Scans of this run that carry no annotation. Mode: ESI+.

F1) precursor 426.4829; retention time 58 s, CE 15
(116.949) 372; (132.987) 418; (153.909) 488; (158.905) 546; (202.986) 453; (209.095) 418; (211.921) 476; (218.823) 382; (231.039) 590; (234.918) 395; (236.997) 999; (237.992) 441; (244.999) 395; (275.043) 430; (319.112) 523; (328.934) 546; (353.001) 395; (410.672) 395

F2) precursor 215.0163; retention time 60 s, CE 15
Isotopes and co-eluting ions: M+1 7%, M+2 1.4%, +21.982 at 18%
(53.989) 577; (60.056) 535; (90.871) 380; (90.903) 408; (100.992) 375; (118.134) 436; (118.922) 830; (126.039) 563; (137.979) 872; (138.946) 450; (149.996) 999; (159.124) 352; (160.796) 408; (162.042) 647; (165.807) 450; (191.989) 676; (199.810) 464; (208.090) 422

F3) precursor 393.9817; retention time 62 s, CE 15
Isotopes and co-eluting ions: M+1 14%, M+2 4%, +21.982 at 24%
(72.938) 400; (81.950) 191; (83.966) 999; (101.977) 824; (111.961) 449; (113.941) 269; (129.970) 648; (131.951) 360; (139.956) 208; (140.971) 191; (145.967) 488; (155.949) 725; (155.952) 281; (157.966) 298; (173.960) 623; (201.957) 936; (202.957) 194; (265.864) 222

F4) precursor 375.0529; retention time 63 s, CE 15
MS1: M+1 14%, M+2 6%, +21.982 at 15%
(124.006) 217; (129.972) 259; (138.999) 370; (147.079) 217; (149.035) 306; (149.969) 188; (153.983) 200; (163.968) 212; (164.932) 188; (181.922) 217; (182.907) 200; (190.945) 230; (199.018) 377; (199.026) 238; (251.957) 194; (357.041) 999; (358.052) 311; (375.051) 594

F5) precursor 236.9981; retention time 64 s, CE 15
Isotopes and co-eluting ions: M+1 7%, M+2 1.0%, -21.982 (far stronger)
(74.095) 293; (80.893) 358; (81.884) 742; (83.966) 559; (84.045) 283; (95.965) 321; (108.883) 284; (119.933) 376; (120.152) 274; (135.895) 302; (136.894) 999; (146.163) 293; (149.902) 320; (150.045) 330; (156.064) 312; (195.003) 330; (195.932) 444; (226.254) 339

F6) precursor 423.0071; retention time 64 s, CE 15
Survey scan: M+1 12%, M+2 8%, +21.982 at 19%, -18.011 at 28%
(78.987) 98; (82.980) 224; (96.998) 145; (98.974) 112; (108.959) 95; (122.975) 100; (124.992) 999; (136.933) 119; (150.974) 102; (168.973) 85; (168.982) 178; (174.185) 84; (180.887) 92; (182.894) 105; (186.990) 112; (203.938) 90; (230.983) 170; (410.792) 86

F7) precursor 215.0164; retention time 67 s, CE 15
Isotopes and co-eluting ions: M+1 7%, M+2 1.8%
(62.051) 355; (67.912) 381; (79.902) 815; (89.034) 381; (102.025) 500; (103.993) 500; (117.996) 999; (118.920) 434; (122.976) 696; (135.054) 368; (136.933) 843; (156.952) 460; (162.951) 539; (166.161) 526; (173.840) 697; (187.784) 434; (205.028) 592; (207.878) 539

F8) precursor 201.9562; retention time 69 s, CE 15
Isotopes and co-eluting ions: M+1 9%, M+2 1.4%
(72.080) 819; (84.081) 461; (98.976) 999; (102.945) 487; (122.950) 922; (129.899) 384; (153.905) 384; (158.134) 922; (162.099) 487; (162.877) 538; (174.089) 589; (177.052) 487; (186.121) 487

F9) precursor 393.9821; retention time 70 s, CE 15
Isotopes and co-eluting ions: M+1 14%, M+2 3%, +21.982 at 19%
(101.976) 893; (111.962) 539; (114.947) 599; (123.058) 345; (130.984) 518; (131.950) 630; (142.872) 376; (145.967) 345; (149.961) 721; (155.950) 457; (173.960) 999; (176.145) 335; (196.985) 488; (201.956) 731; (204.832) 345; (237.862) 528; (275.792) 335; (344.749) 417

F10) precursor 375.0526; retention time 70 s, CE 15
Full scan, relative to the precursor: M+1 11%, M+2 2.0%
(117.061) 459; (117.994) 486; (119.012) 446; (124.877) 486; (155.950) 999; (159.922) 432; (160.080) 446; (199.023) 716; (199.179) 432; (201.955) 513; (209.858) 459; (232.026) 527; (236.915) 986; (249.871) 676; (253.069) 513; (271.098) 919; (315.040) 554; (375.048) 674

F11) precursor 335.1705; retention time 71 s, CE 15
(68.945) 338; (84.047) 287; (108.958) 415; (109.943) 522; (110.977) 283; (111.960) 438; (113.939) 684; (117.910) 338; (147.011) 338; (155.950) 999; (157.966) 584; (162.951) 307; (179.970) 292; (189.885) 453; (217.954) 369; (219.820) 607; (236.977) 292; (249.876) 330

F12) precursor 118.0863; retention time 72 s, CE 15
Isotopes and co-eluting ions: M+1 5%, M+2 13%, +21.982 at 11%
(56.057) 383; (59.910) 329; (69.885) 260; (70.055) 383; (70.887) 274; (72.056) 424; (73.905) 342; (74.960) 397; (78.944) 241; (90.962) 890; (91.033) 438; (98.897) 315; (98.922) 233; (109.998) 479; (118.086) 999

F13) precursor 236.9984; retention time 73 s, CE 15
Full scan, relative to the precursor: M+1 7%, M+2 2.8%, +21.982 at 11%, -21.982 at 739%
(59.927) 359; (67.955) 324; (118.922) 519; (132.904) 999; (133.912) 584; (136.870) 350; (136.895) 597; (143.865) 298; (149.907) 688; (150.914) 559; (150.920) 344; (151.898) 999; (154.908) 908; (160.941) 479; (164.075) 360; (168.926) 506; (172.916) 363; (206.823) 311

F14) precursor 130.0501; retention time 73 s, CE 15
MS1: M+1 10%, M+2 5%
(124.966) 999

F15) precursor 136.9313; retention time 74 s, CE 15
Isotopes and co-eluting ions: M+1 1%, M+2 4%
(55.958) 999

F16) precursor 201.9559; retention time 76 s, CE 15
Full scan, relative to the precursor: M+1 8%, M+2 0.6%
(68.047) 999; (85.032) 775; (97.934) 673; (99.045) 632; (101.966) 285; (112.952) 690; (120.953) 999; (129.936) 612; (134.082) 670; (144.099) 489; (152.906) 449; (163.924) 408; (163.967) 469; (167.916) 326; (185.074) 387; (188.866) 549; (190.852) 285

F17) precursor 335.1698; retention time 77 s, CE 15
(87.962) 578; (138.965) 468; (146.024) 999; (160.932) 484; (163.002) 484; (171.034) 453; (172.857) 468; (185.036) 500; (190.849) 952; (194.859) 515; (201.958) 546; (212.874) 952; (229.937) 640; (232.837) 624; (242.999) 687; (258.960) 593; (312.926) 859; (317.894) 468

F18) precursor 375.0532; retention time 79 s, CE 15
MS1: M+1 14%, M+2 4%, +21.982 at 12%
(98.977) 815; (123.044) 645; (127.886) 461; (128.040) 522; (136.882) 522; (149.109) 922; (149.961) 538; (154.000) 599; (161.072) 522; (169.990) 474; (184.074) 476; (199.018) 492; (199.941) 507; (242.832) 476; (259.814) 999; (265.037) 815; (287.818) 569; (321.907) 538

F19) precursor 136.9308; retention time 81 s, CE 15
(53.987) 511; (84.104) 627; (88.006) 906; (100.111) 767; (128.852) 581; (132.072) 999

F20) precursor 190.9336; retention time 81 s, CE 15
(79.054) 411; (82.015) 294; (86.954) 333; (87.093) 313; (116.932) 274; (131.090) 294; (132.910) 705; (133.074) 606; (134.890) 509; (148.114) 294; (175.169) 294; (186.915) 999

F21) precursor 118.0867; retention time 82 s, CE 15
(53.189) 454; (71.007) 878; (80.866) 696; (103.911) 999; (118.087) 636

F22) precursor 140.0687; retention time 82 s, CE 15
(59.930) 760; (98.958) 762; (98.963) 462; (109.041) 456; (126.130) 999; (140.071) 821

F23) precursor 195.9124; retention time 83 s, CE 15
(74.939) 205; (85.001) 301; (108.053) 233; (111.897) 203; (122.939) 205; (136.930) 999; (138.967) 739; (140.152) 438; (147.093) 329; (153.914) 219; (155.952) 219; (156.971) 219; (159.020) 205; (163.979) 260; (165.070) 342; (181.912) 479; (182.995) 684; (188.863) 630

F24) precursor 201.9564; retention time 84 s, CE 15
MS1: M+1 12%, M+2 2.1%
(82.887) 228; (83.952) 413; (92.130) 250; (101.012) 258; (104.957) 202; (110.975) 391; (130.991) 423; (132.906) 999; (133.013) 217; (136.173) 402; (140.923) 358; (141.948) 401; (144.874) 337; (146.076) 576; (163.969) 206; (165.052) 206; (170.951) 202; (176.072) 304

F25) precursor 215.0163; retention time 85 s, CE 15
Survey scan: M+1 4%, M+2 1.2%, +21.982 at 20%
(72.959) 257; (96.962) 999; (108.065) 310; (115.940) 567; (118.923) 580; (127.847) 294; (134.891) 590; (136.929) 418; (141.893) 297; (143.052) 391; (152.963) 405; (154.901) 338; (156.013) 257; (166.892) 351; (168.967) 378; (192.843) 419; (199.055) 268; (213.153) 486

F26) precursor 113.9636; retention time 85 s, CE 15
(65.305) 471; (93.935) 999; (96.963) 545; (98.377) 726; (98.975) 969

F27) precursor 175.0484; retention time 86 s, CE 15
(70.064) 357; (92.899) 581; (118.920) 296; (118.925) 822; (123.970) 999; (132.030) 462; (134.944) 522

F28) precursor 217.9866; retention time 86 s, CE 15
(96.939) 237; (113.965) 336; (118.920) 466; (118.924) 588; (118.957) 218; (129.921) 228; (133.902) 215; (136.933) 999; (143.074) 228; (150.036) 228; (152.063) 198; (154.945) 237; (155.032) 228; (162.927) 195; (177.048) 188; (179.977) 267; (198.963) 198; (207.869) 218

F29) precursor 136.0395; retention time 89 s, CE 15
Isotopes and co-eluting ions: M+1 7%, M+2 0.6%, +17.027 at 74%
(85.864) 637; (95.967) 396; (96.963) 448; (106.134) 999; (108.043) 276; (109.948) 362; (123.052) 448

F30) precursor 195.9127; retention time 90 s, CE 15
(94.958) 368; (96.019) 329; (114.002) 486; (114.985) 197; (118.920) 959; (120.954) 329; (136.930) 999; (138.964) 250; (139.963) 486; (149.120) 276; (149.907) 210; (153.907) 473; (158.906) 210; (159.016) 289; (175.986) 315

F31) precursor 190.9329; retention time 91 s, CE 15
(112.989) 590; (116.932) 856; (118.920) 560; (129.058) 619; (132.900) 791; (133.897) 708; (134.900) 560; (135.045) 999; (139.889) 649; (152.900) 530; (152.906) 764; (153.909) 472

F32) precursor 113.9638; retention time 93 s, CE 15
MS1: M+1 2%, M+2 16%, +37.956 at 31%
(50.263) 999; (87.803) 807; (107.485) 730

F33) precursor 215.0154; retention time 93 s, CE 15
(68.049) 908; (90.903) 969; (116.933) 605; (118.959) 575; (128.929) 511; (132.903) 939; (136.933) 696; (145.967) 696; (146.917) 848; (155.967) 999; (156.901) 696; (168.887) 545; (173.872) 787; (180.902) 903; (184.040) 969

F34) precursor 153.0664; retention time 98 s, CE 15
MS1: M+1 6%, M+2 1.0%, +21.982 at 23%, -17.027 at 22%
(80.474) 375; (89.230) 272; (94.997) 412; (100.795) 356; (105.147) 768; (110.182) 469; (153.063) 179; (153.070) 999

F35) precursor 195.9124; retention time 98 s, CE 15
(56.965) 673; (98.972) 565; (118.922) 999; (120.952) 326; (126.058) 521; (126.970) 326; (127.906) 326; (136.030) 760; (136.931) 478; (140.894) 369; (151.023) 413; (156.962) 326; (160.053) 434; (170.101) 326; (178.135) 348

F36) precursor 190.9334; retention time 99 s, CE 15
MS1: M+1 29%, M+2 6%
(102.987) 326; (106.946) 310; (107.048) 424; (118.917) 288; (132.905) 620; (133.906) 294; (134.895) 310; (142.963) 783; (150.905) 999; (150.910) 372; (158.908) 278; (165.204) 278; (173.047) 865

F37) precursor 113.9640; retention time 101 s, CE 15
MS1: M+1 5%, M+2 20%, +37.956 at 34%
(68.249) 656; (89.038) 999; (91.052) 812; (100.384) 562

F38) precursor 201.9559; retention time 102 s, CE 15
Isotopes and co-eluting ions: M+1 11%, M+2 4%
(84.963) 333; (95.049) 603; (98.978) 354; (106.948) 458; (108.901) 458; (114.987) 458; (117.056) 541; (118.066) 749; (120.082) 749; (130.065) 395; (141.059) 895; (143.074) 562; (144.895) 312; (149.909) 999; (159.016) 562; (170.060) 624; (174.955) 312; (185.060) 375

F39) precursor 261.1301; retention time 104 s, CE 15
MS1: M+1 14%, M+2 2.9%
(84.043) 410; (89.940) 657; (111.984) 520; (112.000) 389; (113.907) 370; (126.069) 356; (127.993) 999; (129.997) 438; (179.017) 452; (193.129) 356; (200.031) 848; (202.853) 506; (209.880) 342; (210.987) 547; (218.056) 397; (222.988) 616; (231.828) 520; (261.128) 465

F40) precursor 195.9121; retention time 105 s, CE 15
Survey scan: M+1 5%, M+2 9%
(102.924) 315; (111.013) 508; (112.075) 824; (116.966) 330; (118.922) 999; (120.954) 456; (126.991) 397; (134.842) 298; (138.092) 858; (145.972) 368; (151.049) 312; (154.967) 263; (156.957) 350; (161.925) 421

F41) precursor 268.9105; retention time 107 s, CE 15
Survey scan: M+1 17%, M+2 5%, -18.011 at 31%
(84.959) 637; (88.953) 586; (89.123) 620; (104.050) 586; (106.989) 568; (124.033) 637; (137.986) 534; (149.906) 827; (150.915) 879; (182.024) 603; (183.043) 775; (184.857) 695; (188.863) 999; (197.035) 586; (214.109) 568; (230.883) 551; (244.068) 723; (249.870) 551

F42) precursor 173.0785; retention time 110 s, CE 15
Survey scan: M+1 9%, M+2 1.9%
(72.938) 548; (86.848) 470; (100.933) 794; (108.684) 999; (144.078) 529; (144.255) 705; (159.468) 647

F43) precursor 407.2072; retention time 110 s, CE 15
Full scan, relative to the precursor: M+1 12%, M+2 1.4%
(74.058) 601; (82.065) 592; (84.080) 725; (84.083) 575; (109.089) 542; (110.071) 999; (129.100) 715; (141.072) 530; (141.104) 691; (167.091) 530; (170.990) 666; (193.106) 579; (206.129) 641; (233.978) 530; (239.111) 900; (267.750) 839; (274.042) 629; (299.779) 604

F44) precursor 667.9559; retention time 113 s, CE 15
(152.056) 608; (185.128) 426; (230.092) 539; (301.108) 434; (323.699) 408; (327.126) 443; (351.113) 417; (379.046) 999; (388.200) 426; (448.990) 426; (502.531) 504; (567.520) 426; (581.180) 512; (599.221) 408; (601.456) 634; (633.252) 565; (641.235) 643; (650.931) 721

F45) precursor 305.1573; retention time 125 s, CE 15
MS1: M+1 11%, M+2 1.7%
(305.157) 999

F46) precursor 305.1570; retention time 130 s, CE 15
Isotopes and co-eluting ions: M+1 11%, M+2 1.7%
(305.157) 999

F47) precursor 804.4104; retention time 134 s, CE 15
(84.080) 59; (86.097) 49; (129.102) 54; (235.117) 48; (420.134) 44; (489.287) 42; (689.274) 42; (714.969) 57; (747.118) 50; (779.892) 86; (780.153) 57; (791.415) 46; (797.541) 63; (797.804) 50; (799.658) 46; (799.906) 49; (804.408) 999; (804.422) 517

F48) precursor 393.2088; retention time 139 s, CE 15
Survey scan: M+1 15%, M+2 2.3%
(393.209) 999

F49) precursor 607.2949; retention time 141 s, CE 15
(70.066) 505; (72.082) 459; (73.085) 379; (84.044) 602; (84.081) 697; (110.071) 896; (120.081) 999; (195.087) 521; (226.156) 370; (231.112) 360; (237.124) 829; (285.136) 332; (437.880) 501; (437.892) 869; (438.219) 398; (486.265) 332; (519.257) 479; (601.290) 337

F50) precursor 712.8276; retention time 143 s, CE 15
(72.080) 679; (84.081) 572; (118.086) 407; (120.082) 999; (129.103) 660; (250.080) 431; (272.145) 419; (313.684) 449; (554.256) 472; (554.457) 684; (560.315) 401; (589.966) 484; (590.110) 926; (663.339) 873; (669.807) 496; (671.284) 413; (701.699) 578; (708.147) 643

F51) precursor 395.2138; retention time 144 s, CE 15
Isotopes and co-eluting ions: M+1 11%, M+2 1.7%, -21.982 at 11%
(110.071) 214; (120.081) 232; (129.103) 205; (137.045) 269; (155.011) 205; (156.068) 196; (202.011) 223; (222.068) 193; (235.008) 182; (236.978) 214; (251.062) 232; (293.162) 196; (302.141) 260; (305.184) 210; (315.198) 200; (323.078) 251; (365.136) 196; (395.212) 999

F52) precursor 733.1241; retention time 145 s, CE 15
(70.066) 694; (72.082) 535; (84.047) 542; (129.105) 974; (140.070) 652; (446.199) 593; (515.211) 737; (616.359) 660; (625.227) 684; (645.322) 601; (654.972) 872; (675.777) 703; (679.320) 999; (690.560) 762; (690.870) 601; (716.570) 906; (728.953) 593; (730.479) 754

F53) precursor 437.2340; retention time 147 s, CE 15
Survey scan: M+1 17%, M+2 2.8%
(437.234) 999; (437.321) 11

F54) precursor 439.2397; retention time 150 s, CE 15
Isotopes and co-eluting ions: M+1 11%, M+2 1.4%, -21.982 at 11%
(83.062) 13; (86.097) 17; (106.063) 13; (134.989) 13; (174.021) 23; (177.106) 13; (213.122) 13; (243.050) 13; (244.134) 16; (365.197) 14; (437.235) 18; (437.404) 23; (439.241) 999

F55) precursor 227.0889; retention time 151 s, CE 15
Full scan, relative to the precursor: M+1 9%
(61.961) 643; (63.067) 794; (65.069) 753; (70.040) 876; (78.072) 478; (83.115) 766; (97.065) 657; (105.018) 493; (105.033) 739; (120.052) 506; (120.155) 534; (124.086) 671; (125.014) 479; (133.064) 493; (136.152) 725; (162.001) 890; (214.191) 890; (227.087) 999

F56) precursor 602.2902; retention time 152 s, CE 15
(70.067) 505; (84.045) 529; (84.081) 570; (98.023) 535; (120.081) 805; (129.100) 429; (165.104) 423; (181.110) 546; (201.124) 482; (217.077) 541; (226.155) 507; (237.123) 999; (239.150) 452; (327.058) 464; (465.924) 558; (486.281) 523; (559.449) 423; (594.639) 858

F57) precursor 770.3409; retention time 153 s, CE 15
(74.060) 356; (84.082) 562; (272.177) 412; (443.740) 362; (453.298) 412; (500.020) 712; (574.940) 450; (619.313) 518; (629.276) 368; (701.347) 375; (705.619) 524; (718.322) 460; (738.588) 656; (750.015) 362; (754.008) 456; (764.099) 737; (766.346) 805; (768.203) 999

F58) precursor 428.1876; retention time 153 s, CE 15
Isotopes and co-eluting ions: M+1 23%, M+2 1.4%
(110.974) 111; (122.975) 137; (124.989) 185; (137.006) 135; (141.000) 135; (152.984) 119; (170.995) 999; (172.988) 166; (172.995) 162; (181.052) 238; (197.018) 115; (199.005) 168; (223.003) 332; (241.014) 452; (242.015) 160; (243.017) 437; (243.057) 113; (245.012) 187

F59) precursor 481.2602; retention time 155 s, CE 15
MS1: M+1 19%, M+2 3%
(481.260) 999

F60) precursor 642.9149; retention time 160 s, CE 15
(74.064) 411; (81.045) 478; (84.081) 485; (110.071) 984; (120.081) 654; (129.103) 566; (156.079) 999; (351.999) 639; (460.206) 551; (505.253) 713; (580.044) 470; (598.769) 485; (615.834) 426; (628.056) 485; (637.791) 448; (638.165) 720; (639.268) 419; (640.112) 441

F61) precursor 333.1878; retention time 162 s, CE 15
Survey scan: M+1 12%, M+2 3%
(116.875) 37; (132.905) 33; (132.978) 33; (132.996) 27; (145.029) 37; (150.926) 29; (179.014) 27; (202.014) 27; (206.003) 26; (217.106) 32; (232.829) 39; (250.121) 36; (256.782) 28; (281.298) 48; (296.888) 34; (313.125) 37; (329.998) 29; (333.186) 999

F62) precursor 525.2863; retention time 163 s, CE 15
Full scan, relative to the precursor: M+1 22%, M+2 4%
(525.286) 999

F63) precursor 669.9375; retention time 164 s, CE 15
(72.081) 594; (84.081) 502; (86.097) 647; (102.054) 459; (129.102) 999; (185.165) 812; (200.139) 396; (274.029) 449; (435.198) 988; (492.244) 387; (577.556) 502; (580.198) 609; (607.328) 411; (619.317) 937; (632.585) 469; (640.123) 705; (650.326) 918; (659.190) 406

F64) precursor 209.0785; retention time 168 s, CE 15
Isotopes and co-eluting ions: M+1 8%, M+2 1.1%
(54.076) 354; (86.909) 416; (92.876) 437; (96.884) 552; (102.041) 416; (119.872) 999; (122.974) 375; (132.904) 603; (137.108) 425; (149.909) 354; (151.888) 500; (161.032) 468; (165.157) 375; (173.983) 364; (181.060) 614; (193.035) 520; (207.159) 364; (209.077) 780

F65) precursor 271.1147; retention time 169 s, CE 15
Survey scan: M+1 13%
(105.067) 410; (128.061) 515; (128.896) 410; (133.050) 421; (139.861) 379; (147.079) 294; (148.993) 589; (149.925) 494; (150.915) 999; (165.052) 305; (188.151) 294; (196.017) 389; (212.875) 444; (213.104) 589; (224.777) 841; (249.118) 389; (262.880) 694; (271.115) 589

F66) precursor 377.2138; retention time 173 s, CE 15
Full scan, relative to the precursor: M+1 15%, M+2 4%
(109.994) 12; (115.962) 12; (122.095) 12; (124.989) 12; (138.983) 13; (160.041) 15; (222.144) 28; (230.976) 12; (236.914) 19; (237.006) 22; (245.075) 18; (245.094) 14; (259.103) 13; (279.024) 14; (282.160) 12; (294.799) 21; (370.681) 19; (377.214) 999

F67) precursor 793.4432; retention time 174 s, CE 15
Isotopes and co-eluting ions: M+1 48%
(94.065) 510; (156.025) 478; (411.242) 500; (440.153) 776; (442.859) 818; (456.207) 627; (481.124) 457; (482.298) 468; (512.275) 521; (586.388) 478; (603.315) 574; (612.326) 563; (625.823) 563; (732.637) 999; (753.572) 457; (754.706) 500; (775.297) 638; (790.139) 521

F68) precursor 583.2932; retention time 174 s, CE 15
(70.065) 94; (154.048) 94; (189.043) 149; (226.116) 120; (233.068) 214; (242.153) 111; (359.699) 108; (373.173) 108; (429.699) 113; (454.252) 116; (498.604) 164; (505.154) 130; (525.281) 193; (541.249) 94; (560.115) 106; (574.787) 99; (579.067) 96; (583.291) 999

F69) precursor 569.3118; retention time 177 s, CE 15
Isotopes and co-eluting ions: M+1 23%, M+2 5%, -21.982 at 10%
(569.312) 999

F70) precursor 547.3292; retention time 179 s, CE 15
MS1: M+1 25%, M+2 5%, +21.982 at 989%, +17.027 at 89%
(84.080) 476; (89.057) 551; (89.061) 999; (93.044) 422; (111.095) 422; (122.068) 412; (166.101) 517; (226.083) 441; (254.159) 451; (268.164) 393; (315.016) 393; (339.167) 815; (354.084) 432; (394.209) 441; (420.176) 432; (437.194) 585; (496.479) 374; (522.717) 508

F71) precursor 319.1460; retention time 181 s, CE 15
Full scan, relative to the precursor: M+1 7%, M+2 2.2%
(97.002) 567; (109.991) 658; (112.008) 685; (134.061) 382; (149.004) 421; (179.047) 882; (181.030) 337; (203.115) 489; (206.056) 354; (222.056) 347; (224.071) 999; (225.056) 697; (226.115) 658; (234.131) 416; (235.119) 376; (249.092) 736; (292.134) 405; (294.146) 620

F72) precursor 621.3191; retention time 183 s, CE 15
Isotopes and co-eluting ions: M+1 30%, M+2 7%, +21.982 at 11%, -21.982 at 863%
(97.065) 110; (322.173) 131; (324.970) 220; (390.253) 129; (393.210) 223; (405.210) 115; (435.258) 213; (436.253) 186; (437.198) 155; (440.225) 115; (484.689) 118; (506.295) 341; (566.284) 289; (570.514) 136; (583.201) 163; (585.642) 129; (614.970) 110; (621.315) 999

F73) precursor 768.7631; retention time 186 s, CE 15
(84.081) 179; (110.073) 138; (129.102) 244; (155.115) 140; (156.079) 213; (188.069) 155; (235.129) 144; (425.245) 153; (629.951) 138; (633.685) 178; (641.353) 146; (690.516) 193; (702.171) 153; (707.387) 446; (749.356) 286; (765.683) 191; (766.618) 251; (768.762) 999

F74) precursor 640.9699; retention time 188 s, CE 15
(70.065) 735; (110.074) 490; (129.102) 622; (159.091) 434; (183.148) 641; (188.146) 443; (210.156) 519; (211.141) 641; (221.110) 584; (240.150) 434; (274.160) 443; (486.547) 434; (595.337) 462; (599.963) 565; (611.651) 537; (614.979) 471; (626.074) 999; (629.300) 914

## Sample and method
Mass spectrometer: Waters SYNAPT G2-S
